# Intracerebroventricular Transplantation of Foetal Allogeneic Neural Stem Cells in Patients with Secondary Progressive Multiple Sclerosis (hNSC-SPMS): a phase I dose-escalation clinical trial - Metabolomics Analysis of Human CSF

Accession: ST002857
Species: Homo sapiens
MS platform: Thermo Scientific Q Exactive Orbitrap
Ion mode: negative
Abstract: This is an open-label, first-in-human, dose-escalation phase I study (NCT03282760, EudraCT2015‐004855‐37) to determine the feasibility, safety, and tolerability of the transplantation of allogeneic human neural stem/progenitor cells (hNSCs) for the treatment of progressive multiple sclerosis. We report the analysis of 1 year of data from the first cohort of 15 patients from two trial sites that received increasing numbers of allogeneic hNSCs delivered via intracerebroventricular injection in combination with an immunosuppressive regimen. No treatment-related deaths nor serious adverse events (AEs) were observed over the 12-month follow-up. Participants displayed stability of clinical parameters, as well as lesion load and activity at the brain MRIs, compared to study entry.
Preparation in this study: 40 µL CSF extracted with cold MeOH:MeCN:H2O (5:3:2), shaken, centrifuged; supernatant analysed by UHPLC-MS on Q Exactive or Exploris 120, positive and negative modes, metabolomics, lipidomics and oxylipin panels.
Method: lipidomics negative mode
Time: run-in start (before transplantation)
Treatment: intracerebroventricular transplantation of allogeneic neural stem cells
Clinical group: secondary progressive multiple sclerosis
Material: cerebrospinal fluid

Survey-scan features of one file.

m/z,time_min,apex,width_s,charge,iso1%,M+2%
222.977,3.38,3.3e4,25,-,-,-
208.950,3.38,2.6e4,91,-,-,-
330.984,3.38,1.4e4,16,-,-,-
331.020,3.38,1.4e4,21,-,-,-
189.103,3.38,1.2e4,12,-,-,-
160.097,3.38,1.1e4,25,-,-,-
281.188,3.38,1.1e4,8,-,-,-
173.081,3.38,9.8e3,3,-,-,-
345.034,3.39,3.4e4,25,-,-,-
425.041,3.39,1.8e4,23,-,-,-
194.093,3.39,1.3e4,39,-,-,-
223.120,3.39,1.1e4,10,-,-,-
315.006,3.39,9.6e3,15,-,-,-
142.019,3.39,9.2e3,11,-,-,-
187.097,3.39,7.7e3,3,-,-,-
243.054,3.39,7.7e3,3,-,-,-
344.999,3.40,4.2e4,26,-,-,-
842.591,3.40,1.4e4,4,-,-,-
373.063,3.40,1.4e4,27,-,-,-
171.014,3.40,1.3e4,21,-,-,-
238.145,3.40,8.9e3,14,-,-,-
395.069,3.40,8.6e3,3,-,-,-
271.941,3.40,2.2e4,23,-,-,-
330.024,3.40,1.3e4,19,-,-,-
238.156,3.40,8.9e3,3,-,-,-
237.029,3.41,2.7e4,25,-,-,-
360.017,3.41,2.5e4,28,-,-,-
150.055,3.41,1.3e4,34,-,-,-
211.919,3.41,1.2e4,11,-,-,-
346.012,3.41,1.2e4,21,-,-,-
367.359,3.42,6.5e4,5,1,28,-
201.061,3.42,4.3e4,34,-,-,-
223.376,3.42,3.0e4,4,-,-,-
222.684,3.42,1.8e4,3,-,-,-
172.993,3.42,1.7e4,26,-,-,-
227.140,3.42,1.4e4,69,-,-,-
218.999,3.42,1.3e4,28,-,-,-
364.989,3.42,1.1e4,14,-,-,-
203.059,3.42,1.1e4,22,-,-,-
157.061,3.42,2.5e4,77,-,-,-
222.679,3.42,2.0e4,7,-,-,-
520.393,3.42,1.8e4,21,-,-,-
199.109,3.42,1.3e4,65,-,-,-
199.046,3.42,1.3e4,31,-,-,-
286.003,3.42,1.2e4,16,-,-,-
275.045,3.42,1.0e4,5,-,-,-
223.109,3.42,9.8e3,11,-,-,-
286.203,3.42,9.5e3,6,-,-,-
185.030,3.42,9.3e3,11,-,-,-
168.077,3.42,7.8e3,3,-,-,-
159.014,3.43,2.5e4,30,-,-,-
258.984,3.43,1.2e4,20,-,-,-
247.014,3.43,1.1e4,19,-,-,-
804.578,3.43,1.0e4,3,-,-,-
818.593,3.44,7.4e4,4,1,55,-
535.408,3.44,2.1e4,18,-,-,-
475.383,3.44,1.6e4,7,-,-,-
218.043,3.44,1.3e4,30,-,-,-
221.049,3.44,1.1e4,21,-,-,-
394.982,3.45,1.6e4,24,-,-,-
143.082,3.45,1.0e4,35,-,-,-
512.362,3.45,8.4e3,5,-,-,-
519.391,3.45,4.2e4,21,-,-,-
376.988,3.45,2.6e4,29,-,-,-
381.374,3.45,2.4e4,6,-,-,-
510.365,3.45,2.2e4,13,-,-,-
844.608,3.45,1.7e4,5,-,-,-
213.124,3.45,1.6e4,27,-,-,-
152.082,3.45,1.4e4,62,-,-,-
192.077,3.45,1.0e4,12,-,-,-
200.173,3.45,9.7e3,4,-,-,-
159.102,3.45,8.8e3,6,-,-,-
177.968,3.46,1.9e4,34,-,-,-
594.376,3.46,1.6e4,25,-,-,-
254.949,3.46,1.5e4,25,-,-,-
162.965,3.46,1.5e4,82,-,-,-
196.098,3.46,1.2e4,64,-,-,-
360.977,3.46,1.2e4,18,-,-,-
215.093,3.46,1.0e4,7,-,-,-
177.981,3.46,9.1e3,8,-,-,-
701.334,3.46,8.7e3,4,-,-,-
259.068,3.46,8.1e3,7,-,-,-
346.002,3.46,7.8e3,6,-,-,-
511.359,3.47,2.3e4,14,-,-,-
189.984,3.47,1.6e4,28,-,-,-
156.102,3.47,1.5e4,68,-,-,-
188.971,3.47,1.5e4,24,-,-,-
127.087,3.47,1.3e4,73,-,-,-
204.124,3.47,8.5e3,5,-,-,-
509.362,3.48,5.4e4,15,-,-,-
180.077,3.48,9.7e3,4,-,-,-
320.991,3.48,9.6e3,11,-,-,-
132.056,3.48,9.3e3,3,-,-,-
202.144,3.48,1.1e4,9,-,-,-
321.051,3.49,1.2e4,12,-,-,-
148.051,3.49,7.6e3,5,-,-,-
175.087,3.50,1.3e4,33,-,-,-
304.979,3.50,1.0e4,18,-,-,-
551.034,3.50,1.0e4,5,-,-,-
311.100,3.50,8.9e3,3,-,-,-
244.156,3.51,1.5e4,42,-,-,-
392.966,3.51,1.4e4,30,-,-,-
203.991,3.51,1.1e4,5,-,-,-
192.856,3.51,9.9e3,11,-,-,-
199.058,3.51,9.7e3,5,-,-,-
255.172,3.51,9.6e3,10,-,-,-
519.297,3.51,9.0e3,3,-,-,-
351.017,3.51,9.0e3,4,-,-,-
275.045,3.51,8.4e3,3,-,-,-
281.188,3.51,8.3e3,3,-,-,-
582.105,3.51,8.1e3,3,-,-,-
593.374,3.52,3.7e4,15,-,-,-
395.390,3.52,1.5e4,6,-,-,-
245.151,3.52,1.1e4,13,-,-,-
305.216,3.52,9.6e3,7,-,-,-
547.423,3.53,2.9e4,18,-,-,-
212.104,3.53,1.7e4,78,-,-,-
177.981,3.53,1.2e4,10,-,-,-
139.050,3.53,1.1e4,4,-,-,-
271.228,3.53,9.8e3,12,-,-,-
146.081,3.54,1.1e4,23,-,-,-
403.000,3.55,9.5e3,4,-,-,-
140.082,3.55,9.1e3,11,-,-,-
425.277,3.55,8.8e3,4,-,-,-
184.010,3.55,1.0e4,3,-,-,-
337.237,3.56,2.0e4,46,-,-,-
243.135,3.56,9.6e3,13,-,-,-
235.145,3.56,9.0e3,8,-,-,-
253.076,3.56,8.7e3,8,-,-,-
229.144,3.57,1.0e4,4,-,-,-
195.077,3.57,9.9e3,13,-,-,-
142.086,3.57,9.7e3,19,-,-,-
169.086,3.57,9.6e3,12,-,-,-
226.108,3.57,9.2e3,5,-,-,-
187.133,3.57,8.7e3,4,-,-,-
182.118,3.57,8.7e3,13,-,-,-
196.109,3.57,8.7e3,8,-,-,-
212.948,3.58,1.3e4,27,-,-,-
408.268,3.58,1.2e4,14,-,-,-
167.834,3.58,9.9e3,22,-,-,-
223.109,3.58,9.8e3,20,-,-,-
339.327,3.58,9.5e3,13,-,-,-
128.034,3.58,6.8e3,5,-,-,-
174.001,3.59,2.5e4,34,-,-,-
548.425,3.59,1.3e4,16,-,-,-
365.165,3.59,1.0e4,10,-,-,-
131.070,3.59,8.5e3,10,-,-,-
226.120,3.59,1.0e4,5,-,-,-
240.161,3.59,9.8e3,9,-,-,-
284.170,3.59,9.0e3,4,-,-,-
224.032,3.60,6.5e4,2,-,-,-
205.997,3.60,1.1e4,23,-,-,-
233.155,3.60,7.3e3,5,-,-,-
617.483,3.63,5.1e4,15,-,-,-
161.071,3.63,1.1e4,5,-,-,-
156.980,3.63,1.1e4,15,-,-,-
183.102,3.63,1.0e4,20,-,-,-
220.014,3.63,8.2e3,5,-,-,-
215.129,3.63,7.3e3,5,-,-,-
185.081,3.63,1.3e4,56,-,-,-
187.108,3.63,1.2e4,59,-,-,-
245.106,3.63,1.1e4,20,-,-,-
534.355,3.63,1.1e4,53,-,-,-
242.140,3.63,1.0e4,8,-,-,-
187.133,3.63,9.3e3,5,-,-,-
202.144,3.63,8.9e3,5,-,-,-
185.030,3.63,8.4e3,4,-,-,-
218.876,3.63,8.3e3,11,-,-,-
142.050,3.63,7.9e3,3,-,-,-
574.110,3.63,7.4e3,5,-,-,-
719.345,3.64,1.1e4,9,-,-,-
275.046,3.64,8.4e3,13,-,-,-
618.486,3.65,2.5e4,15,-,-,-
605.447,3.66,1.6e4,17,-,-,-
229.144,3.66,1.1e4,16,-,-,-
267.136,3.66,1.0e4,8,-,-,-
131.070,3.66,9.1e3,12,-,-,-
226.108,3.66,8.5e3,5,-,-,-
140.082,3.66,7.7e3,2,-,-,-
223.376,3.67,1.4e4,4,-,-,-
261.030,3.67,8.8e3,3,-,-,-
779.518,3.67,8.7e3,9,-,-,-
307.195,3.67,7.7e3,3,-,-,-
189.113,3.67,7.3e3,5,-,-,-
655.553,3.68,2.4e4,4,1,43,-
779.573,3.68,1.1e4,11,-,-,-
239.159,3.68,8.8e3,3,-,-,-
154.933,3.68,9.4e3,10,-,-,-
270.216,3.68,9.2e3,26,-,-,-
199.058,3.68,8.6e3,5,-,-,-
173.081,3.69,1.0e4,33,-,-,-
208.098,3.69,8.8e3,3,-,-,-
286.002,3.69,7.9e3,7,-,-,-
202.098,3.70,7.8e3,5,-,-,-
705.572,3.70,3.2e4,17,-,-,-
142.050,3.70,6.7e3,4,-,-,-
701.542,3.71,5.4e4,15,1,62,21
683.584,3.71,2.4e4,4,1,47,-
755.528,3.71,1.3e4,9,1,58,57
198.124,3.71,8.4e3,8,-,-,-
204.124,3.71,8.1e3,10,-,-,-
259.122,3.72,9.1e3,6,-,-,-
145.086,3.72,8.7e3,36,-,-,-
240.161,3.72,7.5e3,3,-,-,-
418.196,3.73,1.0e4,4,-,-,-
302.198,3.73,7.7e3,3,-,-,-
139.050,3.73,7.4e3,4,-,-,-
321.051,3.73,7.3e3,7,-,-,-
425.054,3.73,7.0e3,5,-,-,-
723.564,3.74,9.2e3,4,-,-,-
265.947,3.74,8.9e3,4,-,-,-
255.172,3.74,8.5e3,5,-,-,-
147.055,3.74,6.8e3,2,-,-,-
188.092,3.74,6.4e3,8,-,-,-
673.564,3.74,1.4e4,14,-,-,-
782.547,3.74,1.4e4,11,-,-,-
783.548,3.74,1.1e4,6,-,-,-
674.568,3.74,9.9e3,9,-,-,-
282.252,3.74,8.3e3,4,-,-,-
306.201,3.75,7.9e3,5,-,-,-
468.289,3.75,7.5e3,9,-,-,-
704.569,3.76,5.9e4,17,-,-,-
763.564,3.76,2.1e4,12,-,-,-
251.140,3.76,7.0e3,3,-,-,-
171.066,3.77,8.3e3,4,-,-,-
729.627,3.77,7.1e3,5,-,-,-
761.562,3.77,7.2e4,15,-,-,-
687.580,3.77,6.7e4,17,1,70,27
764.536,3.77,9.4e3,4,-,-,-
673.099,3.78,8.7e3,3,-,-,-
187.133,3.78,8.0e3,7,-,-,-
677.551,3.79,1.2e5,14,1,57,45
231.135,3.79,2.3e4,95,-,-,-
567.007,3.79,1.4e4,9,-,-,-
706.573,3.79,1.1e4,10,-,-,-
454.173,3.79,1.1e4,23,-,-,-
218.043,3.79,7.7e3,7,-,-,-
762.564,3.80,4.9e4,13,-,-,-
737.518,3.80,1.4e4,12,-,-,-
473.219,3.80,9.0e3,6,-,-,-
240.161,3.80,9.0e3,3,-,-,-
156.980,3.80,7.8e3,12,-,-,-
845.638,3.80,1.3e4,12,1,69,-
717.615,3.81,1.8e4,16,-,-,-
221.049,3.81,1.1e4,8,-,-,-
365.219,3.82,8.8e3,4,-,-,-
373.064,3.82,7.2e3,6,-,-,-
219.114,3.82,6.9e3,3,-,-,-
223.376,3.83,1.7e4,4,-,-,-
485.004,3.84,1.4e4,26,-,-,-
195.969,3.84,9.1e3,8,-,-,-
159.102,3.84,9.1e3,28,-,-,-
188.092,3.84,8.5e3,6,-,-,-
190.986,3.84,7.3e3,2,-,-,-
956.864,3.84,7.1e3,3,-,-,-
271.228,3.85,8.9e3,14,-,-,-
194.118,3.85,6.8e3,3,-,-,-
160.097,3.86,9.6e3,14,-,-,-
201.113,3.86,6.5e3,4,-,-,-
715.611,3.87,1.0e5,16,1,57,-
524.082,3.87,9.8e3,15,-,-,-
574.111,3.87,8.8e3,5,-,-,-
161.071,3.87,6.7e3,5,-,-,-
821.649,3.88,2.0e4,15,-,-,-
126.055,3.88,1.2e4,82,-,-,-
239.159,3.88,7.6e3,7,-,-,-
189.113,3.88,7.5e3,4,-,-,-
175.133,3.88,7.2e3,2,-,-,-
159.077,3.88,1.7e4,78,-,-,-
848.668,3.88,1.5e4,16,1,85,-
691.566,3.88,1.1e4,13,-,-,-
270.147,3.88,9.4e3,15,-,-,-
234.125,3.88,9.0e3,17,-,-,-
195.077,3.88,8.9e3,3,-,-,-
302.198,3.88,8.2e3,10,-,-,-
455.203,3.88,7.9e3,3,-,-,-
147.055,3.88,7.0e3,2,-,-,-
906.662,3.89,9.3e3,8,-,-,-
438.177,3.89,8.2e3,6,-,-,-
197.930,3.89,8.0e3,3,-,-,-
615.297,3.90,8.8e3,3,-,-,-
142.050,3.90,8.6e3,10,-,-,-
1016.855,3.91,9.7e3,8,-,-,-
203.059,3.91,6.5e3,4,-,-,-
822.651,3.91,1.2e4,16,-,-,-
387.098,3.91,8.2e3,8,-,-,-
142.086,3.91,7.9e3,4,-,-,-
290.969,3.91,7.7e3,5,-,-,-
357.014,3.91,7.6e3,3,-,-,-
171.066,3.91,7.3e3,6,-,-,-
261.030,3.91,7.3e3,5,-,-,-
774.638,3.92,1.5e4,18,-,-,-
567.007,3.92,1.4e4,6,-,-,-
905.659,3.92,1.3e4,18,-,-,-
823.647,3.92,1.2e4,15,-,-,-
265.947,3.92,9.6e3,17,-,-,-
169.086,3.92,9.1e3,32,-,-,-
672.101,3.92,8.3e3,11,-,-,-
255.172,3.92,7.1e3,4,-,-,-
788.674,3.93,1.2e4,18,-,-,-
279.164,3.93,8.5e3,4,-,-,-
240.161,3.93,6.2e3,3,-,-,-
414.159,3.94,1.1e4,9,-,-,-
172.993,3.94,7.4e3,8,-,-,-
215.093,3.94,8.0e3,10,-,-,-
192.856,3.94,7.3e3,4,-,-,-
773.635,3.95,2.4e4,20,-,-,-
292.062,3.95,9.1e3,10,-,-,-
139.050,3.95,8.2e3,10,-,-,-
182.118,3.95,7.6e3,5,-,-,-
205.997,3.95,7.5e3,7,-,-,-
173.092,3.96,2.2e4,72,-,-,-
859.708,3.96,2.2e4,23,1,68,-
1098.959,3.96,9.7e3,8,-,-,-
1097.956,3.96,8.3e3,7,-,-,-
929.768,3.96,7.8e3,7,-,-,-
301.024,3.97,7.8e3,19,-,-,-
223.376,3.97,1.5e4,4,-,-,-
391.306,3.97,1.1e4,14,-,-,-
184.134,3.97,7.7e3,17,-,-,-
175.087,3.97,7.3e3,8,-,-,-
245.106,3.98,8.8e3,3,-,-,-
253.156,3.99,1.1e4,10,-,-,-
455.203,3.99,1.0e4,3,-,-,-
191.082,3.99,9.9e3,26,-,-,-
357.142,3.99,9.6e3,14,-,-,-
300.044,3.99,9.3e3,14,-,-,-
286.001,3.99,9.2e3,13,-,-,-
175.133,3.99,7.4e3,5,-,-,-
502.209,4.00,8.8e3,18,-,-,-
135.055,4.01,8.7e3,18,-,-,-
438.177,4.01,8.6e3,5,-,-,-
243.180,4.01,7.5e3,4,-,-,-
240.161,4.01,6.8e3,3,-,-,-
171.066,4.01,6.8e3,4,-,-,-
131.070,4.01,9.2e3,25,-,-,-
743.381,4.01,8.2e3,3,-,-,-
392.966,4.01,8.2e3,6,-,-,-
214.108,4.02,8.2e3,17,-,-,-
215.129,4.02,6.6e3,6,-,-,-
468.289,4.03,1.1e4,42,-,-,-
520.391,4.03,7.2e3,10,-,-,-
1028.899,4.04,1.1e4,15,-,-,-
198.124,4.04,9.2e3,13,-,-,-
188.082,4.04,7.6e3,6,-,-,-
503.203,4.04,7.3e3,3,-,-,-
164.963,4.04,9.9e3,47,-,-,-
478.217,4.04,9.3e3,21,-,-,-
183.102,4.04,8.9e3,10,-,-,-
618.486,4.05,1.0e4,4,-,-,-
195.969,4.05,9.3e3,13,-,-,-
472.303,4.05,8.7e3,3,-,-,-
320.955,4.05,8.3e3,3,-,-,-
320.998,4.05,8.0e3,2,-,-,-
243.135,4.05,7.9e3,12,-,-,-
172.993,4.05,7.7e3,5,-,-,-
413.223,4.05,7.6e3,3,-,-,-
219.114,4.05,7.5e3,3,-,-,-
279.164,4.05,7.3e3,4,-,-,-
341.208,4.05,6.7e3,3,-,-,-
554.347,4.06,1.0e4,4,-,-,-
171.077,4.07,1.2e4,61,-,-,-
233.155,4.07,9.1e3,7,-,-,-
475.384,4.07,8.8e3,9,-,-,-
166.835,4.07,8.5e3,8,-,-,-
161.071,4.07,8.4e3,3,-,-,-
196.109,4.07,7.8e3,5,-,-,-
643.577,4.07,7.7e3,11,-,-,-
247.014,4.07,1.0e4,11,-,-,-
1013.826,4.07,8.7e3,5,-,-,-
261.030,4.07,7.6e3,6,-,-,-
360.977,4.07,6.9e3,4,-,-,-
197.930,4.08,8.9e3,7,-,-,-
393.963,4.08,7.2e3,2,-,-,-
261.146,4.09,1.8e4,74,-,-,-
200.173,4.09,1.1e4,12,-,-,-
177.967,4.09,8.9e3,10,-,-,-
171.014,4.09,8.7e3,7,-,-,-
286.001,4.09,8.0e3,4,-,-,-
217.119,4.09,1.8e4,57,-,-,-
448.065,4.09,9.1e3,8,-,-,-
649.010,4.09,8.9e3,7,-,-,-
179.056,4.09,8.0e3,3,-,-,-
392.966,4.09,7.6e3,4,-,-,-
171.066,4.09,7.5e3,4,-,-,-
242.140,4.09,7.3e3,5,-,-,-
229.144,4.10,9.6e3,20,-,-,-
188.082,4.10,8.4e3,2,-,-,-
143.082,4.10,7.2e3,12,-,-,-
292.204,4.11,9.8e3,25,-,-,-
240.161,4.11,7.4e3,3,-,-,-
385.173,4.11,7.4e3,2,-,-,-
146.081,4.11,1.0e4,26,-,-,-
472.303,4.11,7.8e3,3,-,-,-
245.106,4.11,7.8e3,13,-,-,-
231.091,4.12,1.2e4,33,-,-,-
223.109,4.12,9.5e3,9,-,-,-
156.980,4.12,9.4e3,9,-,-,-
991.836,4.12,7.3e3,7,-,-,-
255.172,4.12,7.3e3,4,-,-,-
